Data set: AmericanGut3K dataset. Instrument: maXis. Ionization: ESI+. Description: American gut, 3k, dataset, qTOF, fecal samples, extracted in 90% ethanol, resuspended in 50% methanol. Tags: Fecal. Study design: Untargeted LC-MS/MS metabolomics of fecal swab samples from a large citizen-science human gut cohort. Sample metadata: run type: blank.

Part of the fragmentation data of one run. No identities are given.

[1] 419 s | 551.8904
#mass/charge|int %
80.947|52.8
117.092|43.4
175.136|32.1
176.137|37.7
244.170|100.0
265.076|30.2
292.246|43.4
302.148|56.6
304.135|45.3
313.313|41.5
329.292|60.4
434.214|43.4
434.354|77.3
463.982|45.3
464.971|64.2
487.101|62.3
493.952|30.2

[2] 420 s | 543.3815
#mass/charge|int %
89.059|5.3
100.082|6.9
117.090|100.0
142.119|7.5
157.099|5.9
173.057|8.5
175.136|19.2
186.124|8.0
215.165|10.1
233.173|11.7
234.179|16.3
279.160|6.1
292.217|8.8
311.308|6.9
336.926|5.3
338.127|6.1
349.252|8.3
407.297|6.9
429.234|7.5
429.295|6.1
447.291|8.3
473.328|11.7
476.978|5.1
479.278|8.0
500.265|6.9
524.102|7.7
528.479|17.3
541.528|8.8

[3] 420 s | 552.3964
#mass/charge|int %
83.035|49.2
85.100|46.0
99.081|46.0
101.098|42.8
117.092|31.7
175.134|33.3
186.131|58.7
187.128|60.3
242.284|41.3
273.184|100.0
303.175|27.0
340.239|44.4
387.205|30.2
389.248|30.2
389.286|28.6
405.243|31.7
418.325|63.5
429.290|49.2
440.203|27.0
447.302|34.9
506.333|39.7
518.150|25.4
531.474|42.8
532.381|31.7
545.373|42.8
549.386|38.1
549.808|41.3
550.636|31.7

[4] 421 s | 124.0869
#mass/charge|int %
107.064|7.8
124.088|100.0

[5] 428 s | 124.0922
#mass/charge|int %
79.052|100.0
82.066|96.8

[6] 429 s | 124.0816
#mass/charge|int %
83.061|100.0
84.044|69.5

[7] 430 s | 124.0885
#mass/charge|int %
84.043|3.3
107.063|10.9
124.087|100.0

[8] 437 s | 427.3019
#mass/charge|int %
136.060|3.4
148.005|5.5
150.067|3.1
224.974|3.4
275.279|4.1
280.154|3.4
311.304|2.6
324.341|4.9
325.288|2.5
329.017|2.5
383.339|4.8
410.286|2.6
427.302|100.0

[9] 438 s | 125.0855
#mass/charge|int %
84.055|100.0

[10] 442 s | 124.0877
#mass/charge|int %
83.061|4.0
124.087|100.0

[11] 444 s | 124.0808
#mass/charge|int %
79.056|57.8
83.061|100.0
107.061|51.1

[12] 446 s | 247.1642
#mass/charge|int %
124.086|100.0
135.093|6.3
148.091|15.8
149.090|9.2
202.133|5.7
204.087|6.3
205.110|11.1
216.952|8.2
247.168|5.4

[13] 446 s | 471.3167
#mass/charge|int %
96.940|100.0
130.100|83.9
164.919|77.5
217.957|61.3
237.996|90.4
239.115|70.9
242.900|51.6
242.971|80.7
266.160|77.5
295.120|51.6
327.225|74.2
366.922|70.9
409.793|61.3
468.425|58.1

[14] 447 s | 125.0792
#mass/charge|int %
83.060|14.9
84.044|9.7
125.081|100.0

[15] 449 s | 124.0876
#mass/charge|int %
83.059|2.9
84.047|2.8
107.059|2.0
124.087|100.0

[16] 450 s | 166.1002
#mass/charge|int %
109.071|7.1
124.087|73.1
125.090|7.9
126.063|7.3
149.042|10.3
166.097|100.0

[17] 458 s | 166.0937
#mass/charge|int %
83.060|9.3
84.046|14.0
117.067|8.6
124.086|100.0

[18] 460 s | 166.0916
#mass/charge|int %
84.044|14.6
107.059|7.4
121.100|7.7
124.086|72.6
125.078|14.0
125.964|6.6
166.095|100.0

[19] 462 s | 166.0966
#mass/charge|int %
84.044|13.7
124.086|100.0
125.082|7.0
148.089|17.2
166.099|57.9

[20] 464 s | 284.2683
#mass/charge|int %
97.100|57.1
113.964|66.7
138.102|57.1
145.099|50.0
163.134|50.0
201.090|78.6
201.890|61.9
207.092|59.5
209.800|50.0
231.902|54.8
233.206|54.8
247.235|52.4
259.890|100.0
261.242|52.4
282.240|42.8

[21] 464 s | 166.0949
#mass/charge|int %
84.046|19.5
98.964|6.3
124.059|10.5
124.086|100.0
125.070|28.7
125.967|6.1
126.975|7.6
149.090|6.6
150.065|16.0

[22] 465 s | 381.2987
#mass/charge|int %
112.038|8.1
146.971|9.6
178.099|9.3
198.180|8.7
209.118|10.4
242.140|5.7
243.038|5.4
276.877|5.7
338.348|10.2
338.381|8.4
381.296|100.0

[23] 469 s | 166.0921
#mass/charge|int %
84.046|5.9
124.085|100.0
125.092|15.7
148.078|10.5

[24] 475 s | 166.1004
#mass/charge|int %
85.045|6.1
98.022|6.3
124.087|86.7
125.089|24.7
143.969|4.5
147.044|7.0
150.066|4.0
166.098|100.0

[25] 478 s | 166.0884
#mass/charge|int %
85.040|10.5
123.045|12.2
124.087|100.0
125.070|25.7
125.087|15.7

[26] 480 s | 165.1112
#mass/charge|int %
83.048|17.0
84.037|11.5
96.083|15.4
124.086|100.0
125.069|21.4
147.055|12.6
148.088|12.1
165.112|46.7

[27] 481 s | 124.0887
#mass/charge|int %
83.060|5.8
107.060|1.1
124.087|100.0

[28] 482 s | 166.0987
#mass/charge|int %
84.046|5.8
123.093|3.2
124.088|40.9
125.090|18.3
149.022|3.8
166.097|100.0

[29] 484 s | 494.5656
#mass/charge|int %
133.087|78.8
151.944|100.0
153.124|69.7
183.910|84.8
269.800|72.7
323.170|100.0
354.269|72.7
417.186|48.5
449.216|94.0
475.381|57.6
476.436|87.9
488.068|78.8

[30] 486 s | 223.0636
#mass/charge|int %
109.101|19.2
137.068|24.0
155.956|21.6
155.976|24.0
165.968|20.0
177.962|15.2
182.960|28.0
191.000|29.6
200.975|45.6
207.020|14.4
209.011|23.2
210.013|23.2
223.062|100.0

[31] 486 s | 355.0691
#mass/charge|int %
75.025|9.9
75.947|10.9
79.022|13.1
83.084|7.7
107.047|9.9
117.074|19.5
125.079|6.7
127.090|8.3
147.083|13.7
153.168|5.7
178.111|9.3
240.944|8.9
254.959|5.7
266.988|10.2
284.898|6.4
294.268|5.7
296.291|6.4
310.290|7.3
311.278|6.7
313.288|24.6
331.300|100.0
332.303|43.5
332.388|5.7
333.313|6.7
336.319|6.7
338.349|8.6
351.280|11.2
355.066|23.0

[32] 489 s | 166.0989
#mass/charge|int %
95.083|10.0
120.045|8.0
124.086|79.1
125.075|14.1
142.965|8.0
148.090|5.1
166.095|100.0

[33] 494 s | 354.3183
#mass/charge|int %
111.049|4.8
111.067|4.4
117.073|5.3
130.077|4.4
136.085|4.0
145.102|4.7
147.080|10.6
163.108|4.7
183.211|4.2
213.162|5.5
214.866|4.4
225.079|4.2
255.133|4.4
275.226|4.8
283.242|4.5
285.017|4.8
295.290|11.4
313.257|4.4
313.299|6.7
314.297|5.5
315.300|5.5
331.304|100.0
332.306|21.7
333.255|5.8
333.304|5.3
335.298|5.5
349.312|12.8
354.320|51.4

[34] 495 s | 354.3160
#mass/charge|int %
75.024|6.7
77.004|13.0
85.045|10.3
93.036|3.6
95.011|4.3
97.102|6.1
101.043|5.9
103.058|7.7
112.058|5.3
117.071|10.5
131.094|4.9
135.082|4.2
147.081|3.4
161.106|4.2
261.221|5.9
276.230|4.0
294.244|6.5
310.306|4.0
313.285|19.8
314.301|15.2
331.302|100.0
332.315|12.8
333.292|7.7
334.000|5.7
349.311|16.4

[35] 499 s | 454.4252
#mass/charge|int %
85.102|14.6
96.080|6.6
121.102|6.9
138.124|5.9
152.004|5.9
166.123|11.2
184.134|33.0
185.139|22.9
231.899|6.1
268.284|6.9
268.310|7.7
270.315|37.5
271.316|12.8
288.100|8.8
318.844|5.3
352.353|5.9
353.219|6.4
374.806|4.3
408.427|13.8
411.277|4.8
424.205|6.4
436.417|100.0
437.414|25.5
438.407|8.0
452.260|6.6
454.429|82.5

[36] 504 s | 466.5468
#mass/charge|int %
97.062|57.1
129.056|42.9
162.907|100.0
223.961|88.1
270.185|78.6
301.061|47.6
451.366|52.4
464.296|38.1

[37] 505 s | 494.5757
#mass/charge|int %
175.144|60.5
197.158|84.2
203.132|100.0
233.130|84.2
242.291|65.8
266.209|63.1
285.149|50.0
334.992|42.1
374.269|65.8
381.305|52.6
445.086|65.8
492.857|73.6

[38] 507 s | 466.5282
#mass/charge|int %
87.041|82.9
98.981|97.1
111.113|65.7
189.055|60.0
212.233|82.9
239.147|91.4
254.209|48.6
283.270|51.4
285.823|62.9
299.071|85.7
300.792|100.0
382.747|51.4
403.810|48.6
424.714|54.3
428.359|57.1
431.094|45.7
437.785|100.0

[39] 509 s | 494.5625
#mass/charge|int %
92.980|9.0
119.084|8.2
157.119|10.2
157.893|19.1
242.289|9.8
269.288|6.2
283.203|12.1
284.811|6.2
329.111|7.4
433.303|7.4
494.557|100.0

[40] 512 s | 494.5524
#mass/charge|int %
85.961|100.0
86.120|57.6
135.115|54.5
185.189|75.7
194.993|51.5
195.115|75.7
207.119|75.7
235.204|78.8
254.082|69.7
269.291|54.5
270.099|87.8
284.815|69.7
302.829|48.5
337.074|60.6
349.281|69.7
376.220|75.7
406.884|63.6
435.198|81.8
437.222|54.5
447.213|51.5
477.504|54.5
492.548|51.5

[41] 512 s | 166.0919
#mass/charge|int %
84.042|12.1
119.951|4.9
124.087|100.0
125.087|7.4
137.067|5.4
139.122|9.6
148.092|8.4
149.075|5.4
149.090|7.2

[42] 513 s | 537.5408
#mass/charge|int %
112.085|4.8
117.091|6.8
123.112|5.0
162.916|4.0
186.127|6.6
188.773|4.4
196.948|4.6
224.061|5.0
224.078|5.6
225.047|4.2
230.982|4.6
251.087|4.4
252.055|5.2
266.276|5.4
281.296|27.5
282.278|100.0
283.282|13.5
285.007|5.6
285.300|5.2
295.077|5.6
311.287|7.2
343.322|8.4
355.065|6.8
371.186|5.0
372.114|5.0
419.190|5.2
420.198|5.8
510.461|4.6

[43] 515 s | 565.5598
#mass/charge|int %
81.069|8.8
87.040|5.4
129.053|5.4
166.124|11.4
177.113|9.3
190.097|5.4
203.180|7.3
281.288|17.4
282.281|94.3
283.276|8.6
298.315|7.8
299.310|16.1
300.308|16.1
309.326|11.9
310.311|100.0
311.312|20.5
327.336|17.6
348.271|6.5
385.236|5.7
393.325|8.6
397.243|7.3
411.250|7.0
429.967|6.0
449.438|8.8
526.929|6.2
562.345|9.1
563.329|9.8
563.549|14.5

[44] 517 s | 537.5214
#mass/charge|int %
87.043|28.4
100.114|5.7
115.075|6.2
175.133|19.2
193.141|8.4
214.872|9.7
215.144|7.8
224.069|10.3
233.174|6.5
247.238|6.5
259.956|5.4
271.157|7.6
281.292|24.1
282.281|100.0
283.178|7.3
283.285|55.7
284.284|17.3
299.306|18.9
300.305|7.0
311.287|7.0
329.930|5.7
355.077|6.2
357.063|6.5
368.436|6.2
415.245|5.7
493.049|5.7
535.267|7.0
535.300|8.9

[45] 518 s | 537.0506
#mass/charge|int %
81.029|4.2
117.092|24.8
133.087|7.5
151.099|6.7
157.119|5.1
167.973|4.8
198.911|5.3
200.933|5.5
212.812|7.3
215.128|4.6
240.875|4.6
256.261|4.4
271.270|4.8
281.294|16.0
282.109|5.3
282.279|100.0
283.278|12.3
284.804|9.3
285.044|6.1
297.082|5.7
299.302|15.2
300.311|5.7
309.022|4.4
311.165|4.4
340.232|6.9
371.101|6.1
389.231|5.7
429.303|4.4

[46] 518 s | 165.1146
#mass/charge|int %
84.042|15.2
105.067|17.1
121.074|16.1
124.086|100.0
125.072|15.7
126.073|14.7
148.084|36.4

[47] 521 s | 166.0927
#mass/charge|int %
83.054|6.2
84.046|8.6
84.064|5.9
85.949|6.7
110.076|8.1
124.088|100.0
125.089|14.8
148.091|5.5

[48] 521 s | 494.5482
#mass/charge|int %
87.045|30.2
89.063|46.0
117.091|33.3
134.088|41.3
197.886|27.0
203.129|39.7
223.131|28.6
269.292|100.0
280.728|42.9
310.858|52.4
334.887|50.8
366.319|30.2
409.016|54.0
436.210|30.2
452.329|33.3
475.421|28.6
492.385|42.9
492.466|30.2

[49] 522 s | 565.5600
#mass/charge|int %
87.046|7.5
108.089|7.5
163.911|7.5
190.893|9.8
231.086|8.9
255.295|7.3
281.292|20.7
282.281|81.8
283.286|23.5
284.297|10.6
285.273|8.1
299.290|7.8
299.312|19.0
309.328|9.8
310.254|10.1
310.312|79.6
311.314|22.9
312.326|10.3
327.339|21.8
329.342|8.9
330.359|10.9
365.412|12.0
494.113|8.1
526.474|10.1
562.418|10.9
562.498|8.1
563.384|14.8
565.561|100.0

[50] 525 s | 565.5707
#mass/charge|int %
133.089|7.2
147.124|7.2
186.125|6.6
197.135|7.0
233.177|4.1
244.167|12.1
251.189|4.9
282.279|100.0
283.283|36.4
286.135|5.3
299.203|6.0
299.259|4.1
299.318|6.4
309.326|25.7
310.308|70.0
311.315|19.1
327.337|17.9
328.339|7.0
331.728|4.9
359.895|16.1
409.037|4.5
487.315|4.3
548.532|8.0
562.336|7.2
562.957|4.5
563.375|15.8
563.533|6.4
565.567|73.2

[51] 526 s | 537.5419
#mass/charge|int %
81.072|5.6
87.046|10.1
88.050|6.2
101.096|6.0
117.092|4.7
133.071|6.8
147.102|6.4
149.040|5.1
175.131|4.7
186.154|5.8
224.067|5.3
225.033|4.7
230.011|4.9
271.272|4.7
281.295|16.9
282.233|8.9
282.279|100.0
283.279|23.3
284.300|8.4
299.304|23.0
355.068|11.1
364.154|7.0
394.279|5.6
419.222|7.2
509.828|5.1
519.423|4.9
535.335|6.4
535.454|4.9
